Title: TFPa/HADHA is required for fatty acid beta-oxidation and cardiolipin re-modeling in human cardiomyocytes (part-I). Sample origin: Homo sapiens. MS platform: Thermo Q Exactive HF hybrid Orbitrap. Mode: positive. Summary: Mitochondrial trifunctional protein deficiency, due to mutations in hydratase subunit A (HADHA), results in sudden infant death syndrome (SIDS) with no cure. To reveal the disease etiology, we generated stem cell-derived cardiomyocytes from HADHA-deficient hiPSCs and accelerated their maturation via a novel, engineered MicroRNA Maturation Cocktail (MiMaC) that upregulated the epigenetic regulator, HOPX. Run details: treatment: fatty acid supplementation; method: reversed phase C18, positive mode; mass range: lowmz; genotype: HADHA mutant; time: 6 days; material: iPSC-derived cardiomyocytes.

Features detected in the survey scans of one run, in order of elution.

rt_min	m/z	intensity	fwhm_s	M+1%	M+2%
6.29	493.4082	2.6e5	8	-	-
6.29	196.1592	1.9e5	14	-	-
6.29	820.6196	5.2e5	5	39	-
6.29	750.5584	2.8e5	8	53	-
6.29	888.6459	2.0e5	4	-	-
6.29	618.5819	1.6e5	2	-	-
6.30	279.1451	2.3e5	16	-	-
6.30	211.1936	1.8e5	5	-	-
6.31	720.6502	1.8e5	3	-	-
6.32	794.6036	1.2e6	4	48	-
6.32	663.5676	1.8e5	3	-	-
6.32	214.1088	1.8e5	5	-	-
6.32	757.5932	7.3e5	4	22	-
6.32	664.5888	4.3e5	4	41	-
6.32	414.2695	3.9e5	6	-	-
6.32	437.3455	3.8e5	9	-	-
6.32	124.0870	3.3e5	5	-	-
6.32	657.4856	2.0e5	4	50	-
6.33	771.6069	1.0e6	4	-	-
6.33	135.0838	4.8e5	5	-	-
6.33	188.0547	4.3e5	26	-	-
6.33	130.1612	4.3e5	20	-	-
6.33	338.2326	4.0e5	10	-	-
6.33	797.5871	3.5e5	4	-	-
6.33	464.3732	2.6e5	8	21	-
6.33	435.3220	2.4e5	6	33	-
6.33	779.5747	2.2e5	2	-	-
6.33	537.3951	1.9e5	2	-	-
6.33	225.2092	1.8e5	4	-	-
6.33	196.1806	1.7e5	5	-	-
6.33	429.2402	1.6e5	2	-	-
6.33	353.2518	1.6e5	7	-	-
6.35	159.0303	5.0e5	29	-	-
6.35	142.0040	1.9e5	9	-	-
6.35	213.2311	1.7e5	3	-	-
6.35	770.6035	1.9e6	4	-	-
6.35	214.1018	8.4e5	25	-	-
6.35	130.1644	2.2e5	20	-	-
6.35	279.1770	2.1e5	27	-	-
6.36	862.6297	1.9e6	4	55	15
6.36	187.0575	4.5e5	27	-	-
6.36	824.5544	4.5e5	10	57	-
6.36	350.2542	2.6e5	17	-	-
6.36	799.6725	2.3e5	3	-	-
6.36	338.3417	2.1e5	8	-	-
6.36	187.1520	2.0e5	4	-	-
6.36	848.6533	2.0e5	2	-	-
6.36	210.1585	1.6e5	3	-	-
6.37	777.5597	1.3e6	5	-	-
6.37	866.6633	1.2e6	8	50	14
6.37	1156.7691	9.8e5	4	77	-
6.38	214.9534	1.7e5	4	-	-
6.39	638.6557	2.0e6	4	48	10
6.39	609.6039	1.8e6	5	-	-
6.39	141.3888	1.2e6	4	-	-
6.39	141.3924	8.2e5	4	-	-
6.39	141.6396	4.5e5	4	-	-
6.39	310.3125	4.0e5	4	-	-
6.39	1134.7860	4.0e5	4	69	-
6.39	1130.7527	4.0e5	3	60	22
6.39	163.1648	3.3e5	4	-	-
6.39	680.7032	3.2e5	4	60	-
6.39	282.2804	3.1e5	4	-	-
6.39	141.6432	2.9e5	4	-	-
6.39	1158.7751	2.5e5	3	-	-
6.39	163.1690	2.0e5	4	-	-
6.40	1130.1257	2.0e6	3	86	33
6.40	1152.1074	1.2e6	4	85	32
6.40	1108.7707	2.4e5	5	74	-
6.40	624.6162	2.0e5	5	-	-
6.41	142.9963	1.6e5	6	-	-
6.41	798.5388	8.9e5	5	47	10
6.41	624.6421	8.6e5	4	45	-
6.41	796.6197	7.2e5	5	41	-
6.41	569.5767	1.9e5	3	-	-
6.41	596.6091	1.8e5	3	-	-
6.41	196.1446	1.7e5	6	-	-
6.42	641.5114	9.3e5	5	45	-
6.42	623.6194	4.9e5	6	-	-
6.42	603.5221	4.5e5	4	34	-
6.42	768.5897	3.2e5	6	46	-
6.42	566.5180	2.9e5	3	-	-
6.42	517.4731	1.7e5	3	100	-
6.43	152.0473	2.9e5	27	-	-
6.43	214.1088	2.2e5	6	-	-
6.44	142.0040	2.7e5	5	-	-
6.45	187.0616	7.0e5	26	-	-
6.45	226.9515	1.7e5	4	-	-
6.46	279.1410	2.4e5	6	-	-
6.46	795.5698	1.9e5	2	-	-
6.46	196.1592	1.7e5	9	-	-
6.46	413.2661	1.5e6	7	35	-
6.46	726.5412	1.2e6	4	36	10
6.46	279.1524	5.2e5	6	-	-
6.46	748.5229	5.0e5	3	48	-
6.46	491.4436	2.3e5	3	-	-
6.46	225.2092	1.9e5	4	-	-
6.46	130.1532	1.7e5	6	-	-
6.47	323.1966	3.9e5	5	-	-
6.47	317.1148	3.7e5	5	-	-
6.47	435.3217	3.1e5	4	-	-
6.47	393.2902	3.0e5	7	-	-
6.47	804.5873	2.2e5	4	-	-
6.47	211.1936	2.2e5	5	-	-
6.47	279.1452	2.2e5	4	-	-
6.48	436.3419	1.1e6	6	31	-
6.48	492.4046	8.0e5	5	34	-
6.48	667.5273	7.1e5	4	45	15
6.48	662.5720	6.3e5	5	56	-
6.48	783.6088	4.3e5	4	29	-
6.48	371.2403	3.2e5	7	15	-
6.48	464.3735	3.0e5	5	39	-
6.48	198.1767	2.5e5	4	-	-
6.48	419.3156	1.8e5	3	-	-
6.48	774.5382	6.4e5	4	46	-
6.48	532.4394	2.8e5	6	-	-
6.48	690.6042	1.6e5	2	-	-
6.49	214.1019	6.8e5	2	-	-
6.50	994.7166	4.7e5	3	61	-
6.50	850.6718	2.9e5	3	-	-
6.50	778.5729	2.1e5	4	-	-
6.50	822.6347	1.7e5	3	-	-
6.50	210.0841	1.6e5	7	-	-
6.51	135.0838	5.2e5	14	-	-
6.51	568.5662	3.0e5	3	44	-
6.51	805.5960	1.7e5	4	-	-
6.52	800.6526	1.6e6	4	51	13
6.52	824.6515	8.7e5	4	51	-
6.52	903.6527	2.4e5	2	-	-
6.52	786.6007	2.4e5	4	-	-
6.52	892.6788	1.9e5	1	44	-
6.52	734.5699	1.7e5	4	-	-
6.52	182.6405	1.7e5	4	-	-
6.52	836.1681	7.2e5	6	-	-
6.52	851.6377	4.6e5	7	-	-
6.53	866.6631	4.0e5	4	43	-
6.54	203.4236	1.5e6	4	15	-
6.54	203.6681	1.3e6	4	-	-
6.54	203.6743	8.0e5	4	-	-
6.54	820.5826	7.7e5	7	56	-
6.54	768.5904	7.1e5	4	48	-
6.54	806.6057	3.4e5	4	67	-
6.54	807.3245	2.3e5	4	-	-
6.55	184.0733	1.3e6	5	-	-
6.55	791.6801	2.8e5	5	-	-
6.55	124.9998	2.9e5	4	-	-
6.55	852.6429	2.7e5	5	-	-
6.56	706.5747	6.0e5	5	48	-
6.56	197.1646	2.9e5	5	-	-
6.57	196.9136	6.1e5	5	-	-
6.57	196.9194	3.9e5	5	-	-
6.57	153.1387	2.0e5	8	-	-
6.57	214.1006	7.7e5	6	-	-
6.57	824.6137	2.1e5	6	-	-
6.58	214.1469	2.2e5	2	-	-
6.59	825.6204	3.0e5	4	-	-
6.60	822.6588	5.1e5	3	142	-
6.60	198.1767	3.0e5	17	-	-
6.60	903.6523	2.0e5	3	-	-
6.60	210.3141	1.6e5	6	-	-
6.61	838.6298	1.1e6	3	51	-
6.61	839.7000	5.9e5	4	41	-
6.61	812.6143	4.8e5	3	-	-
6.61	894.6262	2.6e5	4	64	-
6.61	304.2104	2.5e5	2	-	-
6.61	877.6385	2.3e5	3	-	-
6.61	893.6240	2.3e5	5	-	-
6.61	810.1532	2.2e5	4	-	-
6.61	618.5459	1.8e5	4	-	-
6.61	1148.3249	1.7e5	2	-	-
6.62	636.5563	9.2e5	4	43	-
6.62	733.5929	2.6e5	4	-	-
6.62	867.6092	2.3e5	2	75	68
6.63	641.5118	9.7e5	3	38	11
6.63	652.6725	1.7e5	3	-	-
6.63	644.5616	6.0e5	4	46	-
6.63	649.5168	5.5e5	4	42	-
6.63	680.7029	3.9e5	4	61	-
6.63	361.2738	2.0e5	4	-	-
6.64	756.5900	1.9e6	11	46	15
6.64	824.6531	1.3e6	4	56	-
6.64	666.6875	1.2e6	4	42	-
6.64	662.5720	1.0e6	7	-	-
6.64	601.5640	5.4e5	4	40	-
6.64	778.5720	5.0e5	5	63	-
6.64	800.5539	2.9e5	4	42	-
6.64	624.6415	2.4e5	4	60	-
6.64	130.1532	1.9e5	4	-	-
6.65	842.6637	1.3e6	6	60	16
6.65	618.5822	1.0e6	4	46	-
6.65	569.4332	7.6e5	4	40	-
6.65	604.5667	5.3e5	4	33	-
6.65	575.5150	5.1e5	4	-	-
6.65	688.5878	4.2e5	4	63	-
6.65	137.1233	3.4e5	4	-	-
6.65	693.5434	3.1e5	5	49	-
6.65	750.5584	3.0e5	7	-	-
6.65	590.5510	2.8e5	4	36	-
6.65	663.4538	2.6e5	20	62	-
6.65	492.4403	2.5e5	4	-	-
